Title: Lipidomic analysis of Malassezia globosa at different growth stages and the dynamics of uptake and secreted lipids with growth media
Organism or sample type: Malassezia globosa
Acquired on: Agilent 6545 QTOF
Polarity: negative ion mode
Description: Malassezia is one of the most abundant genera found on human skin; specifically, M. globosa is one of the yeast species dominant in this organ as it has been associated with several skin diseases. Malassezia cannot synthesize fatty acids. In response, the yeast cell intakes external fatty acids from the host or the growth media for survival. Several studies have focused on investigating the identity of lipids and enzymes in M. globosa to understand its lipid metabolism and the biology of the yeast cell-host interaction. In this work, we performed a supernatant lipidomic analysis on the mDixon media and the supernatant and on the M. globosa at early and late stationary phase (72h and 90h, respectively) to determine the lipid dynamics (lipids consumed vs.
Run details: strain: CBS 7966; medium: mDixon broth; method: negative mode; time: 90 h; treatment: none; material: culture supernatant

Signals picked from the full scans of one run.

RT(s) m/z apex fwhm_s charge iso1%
94 522.296 2.4e3 3 - -
94 542.280 1.8e3 4 1 47
94 337.206 1.8e3 4 - -
94 1345.788 1.5e3 4 - -
94 576.289 1.3e3 3 - -
94 425.259 9.9e2 2 - -
94 592.298 9.6e2 4 - -
94 521.298 1.8e3 3 - -
94 340.205 1.6e3 3 - -
94 520.254 1.4e3 4 - -
94 569.143 1.2e3 4 - -
94 449.328 9.9e2 3 - -
94 521.332 1.1e3 5 - -
95 311.224 2.0e3 4 - -
95 596.118 1.3e3 2 1 36
95 177.017 1.1e3 6 - -
95 408.286 1.2e3 2 - -
95 377.271 1.0e3 3 - -
96 204.018 2.0e3 10 - -
96 109.041 1.7e3 4 - -
97 225.795 1.2e3 4 - -
97 447.313 1.0e3 3 - -
98 221.800 1.2e3 8 - -
98 116.025 1.1e3 6 - -
98 203.016 1.4e3 3 - -
99 157.872 1.0e3 6 - -
99 171.831 1.5e3 15 - -
99 175.022 9.1e2 8 - -
100 167.836 2.2e3 2 - -
100 203.019 1.4e3 2 - -
100 449.328 2.1e3 4 1 42
100 163.908 1.0e3 8 - -
101 114.936 1.1e3 3 - -
101 220.027 9.7e2 4 - -
102 255.233 1.2e3 2 - -
103 169.834 2.1e3 17 - -
103 161.004 1.0e3 6 - -
103 160.008 9.4e2 6 - -
103 177.017 1.1e3 9 - -
103 132.879 9.9e2 24 - -
103 264.966 9.2e2 19 - -
104 130.017 2.4e3 5 - -
104 356.282 1.1e3 3 - -
105 465.287 1.4e3 3 - -
105 504.370 1.1e3 4 - -
105 419.282 1.1e3 3 - -
106 176.020 1.0e3 6 - -
107 497.313 1.7e3 3 - -
108 223.798 1.6e3 18 - -
108 955.971 1.4e3 13 - -
109 202.019 1.3e3 6 - -
109 130.996 1.0e3 10 - -
109 1053.869 1.1e3 12 - -
109 1055.867 1.0e3 3 - -
109 969.011 9.2e2 2 - -
110 146.966 1.2e3 9 - -
111 458.292 1.0e3 4 - -
112 805.560 1.7e3 3 1 60
112 427.263 1.6e3 3 1 30
112 265.149 1.2e3 4 - -
112 593.293 9.3e2 2 - -
112 293.179 1.2e3 3 - -
112 305.105 1.1e3 2 - -
112 229.182 1.0e3 3 - -
112 542.297 9.9e2 2 - -
113 479.301 1.9e3 3 1 49
113 369.266 9.4e2 2 - -
113 284.268 9.1e2 10 - -
113 172.830 1.9e3 18 - -
113 315.255 1.5e3 4 - -
113 811.574 1.1e3 3 1 74
114 463.289 9.9e2 2 - -
114 449.327 1.4e3 3 - -
114 509.294 1.2e3 3 1 53
115 105.018 1.0e3 4 - -
116 447.313 1.9e3 5 - -
116 202.019 1.4e3 6 - -
117 982.990 2.4e3 5 - -
120 116.025 1.4e3 4 - -
120 552.128 1.1e3 1 - -
120 449.246 1.7e3 2 - -
121 482.301 2.1e3 5 - -
121 713.519 1.7e3 3 1 52
121 313.170 1.5e3 4 - -
121 1629.096 1.3e3 4 - -
121 511.295 1.2e3 3 - -
121 123.013 1.1e3 4 - -
121 381.248 9.0e2 5 - -
121 852.569 2.3e3 4 1 64
121 477.285 1.8e3 4 - -
121 526.303 1.2e3 4 - -
121 879.582 1.2e3 4 - -
121 667.463 9.9e2 4 - -
121 878.584 9.7e2 4 - -
122 353.201 2.3e3 5 1 35
122 1213.819 1.9e3 4 1 84
122 851.570 1.8e3 4 - -
122 462.292 1.6e3 3 - -
122 491.211 1.6e3 4 - -
122 542.297 1.5e3 4 1 39
122 850.573 1.5e3 4 - -
122 1219.837 1.5e3 4 1 81
122 514.329 1.4e3 5 1 49
122 464.293 1.4e3 5 - -
122 499.292 1.4e3 4 - -
122 441.255 1.1e3 5 - -
122 841.617 9.9e2 3 - -
122 459.274 2.4e3 5 - -
122 489.185 2.3e3 3 - -
122 1253.864 2.2e3 3 1 59
122 838.586 2.1e3 3 - -
122 321.212 2.0e3 4 1 33
122 826.591 1.9e3 3 - -
122 533.293 1.9e3 3 1 44
122 1182.862 1.8e3 3 - -
122 313.167 1.5e3 4 - -
122 839.600 1.4e3 3 1 62
122 554.299 1.3e3 2 - -
122 880.580 1.2e3 4 - -
122 1209.856 1.1e3 3 1 72
122 497.292 1.1e3 6 - -
122 266.152 1.1e3 4 - -
122 527.150 1.1e3 5 - -
122 207.013 1.0e3 5 - -
122 510.294 9.7e2 3 - -
122 524.291 9.6e2 3 - -
122 480.303 2.3e3 5 - -
122 839.589 2.0e3 3 - -
122 303.200 1.9e3 4 - -
122 504.301 1.7e3 3 - -
122 1252.866 1.5e3 3 - -
122 831.560 1.5e3 3 1 55
122 525.287 1.4e3 5 - -
122 555.298 1.4e3 4 - -
122 577.304 1.4e3 4 - -
122 532.296 1.4e3 4 - -
122 405.277 1.3e3 3 - -
122 689.447 1.3e3 4 - -
122 525.154 1.2e3 5 - -
122 541.299 1.2e3 6 - -
122 488.306 1.1e3 3 - -
123 791.566 2.2e3 3 1 68
123 397.228 1.9e3 4 1 29
123 509.291 1.7e3 3 - -
123 508.296 1.6e3 4 - -
123 491.183 1.6e3 3 - -
123 368.245 1.6e3 3 - -
123 448.309 1.2e3 4 - -
123 854.584 1.1e3 4 - -
123 298.158 1.1e3 4 - -
123 849.569 1.0e3 5 - -
123 834.573 1.0e3 2 - -
123 470.274 9.5e2 5 - -
123 1628.094 9.3e2 4 - -
123 835.573 9.3e2 4 - -
123 518.349 2.1e3 3 1 46
123 327.184 2.1e3 3 - -
123 553.298 1.6e3 4 - -
123 527.299 1.4e3 5 1 55
123 395.264 1.1e3 4 - -
123 104.997 1.1e3 3 - -
123 498.289 2.2e3 7 - -
123 457.273 1.8e3 3 1 48
123 115.920 1.5e3 2 - -
123 881.579 1.4e3 4 - -
123 425.260 1.3e3 4 - -
124 549.288 1.3e3 4 - -
124 476.265 1.9e3 2 - -
124 369.265 2.0e3 3 - -
125 574.301 1.2e3 3 1 53
125 496.285 2.4e3 2 - -
126 343.287 9.3e2 4 - -
127 431.301 2.3e3 6 - -
128 129.021 1.1e3 4 - -
128 146.963 9.9e2 1 - -
128 121.041 1.0e3 12 - -
128 113.002 1.0e3 5 - -
130 130.017 2.0e3 12 - -
131 119.025 1.3e3 15 - -
131 447.313 1.8e3 4 - -
131 203.017 1.6e3 5 - -
132 284.224 2.2e3 4 - -
132 983.992 9.1e2 18 - -
134 146.965 1.0e3 5 - -
135 116.025 1.5e3 16 - -
135 107.025 1.7e3 6 - -
136 449.328 1.4e3 3 - -
136 221.024 1.2e3 12 - -
136 180.923 1.1e3 1 - -
137 175.022 1.0e3 3 - -
138 219.029 1.2e3 2 - -
139 155.874 1.7e3 9 - -
139 264.965 9.3e2 4 - -
140 177.017 1.1e3 4 - -
141 167.837 1.9e3 6 - -
142 220.027 1.2e3 6 - -
143 163.908 9.4e2 4 - -
145 955.971 1.7e3 10 - -
145 271.229 1.2e3 3 - -
146 243.197 1.6e3 4 - -
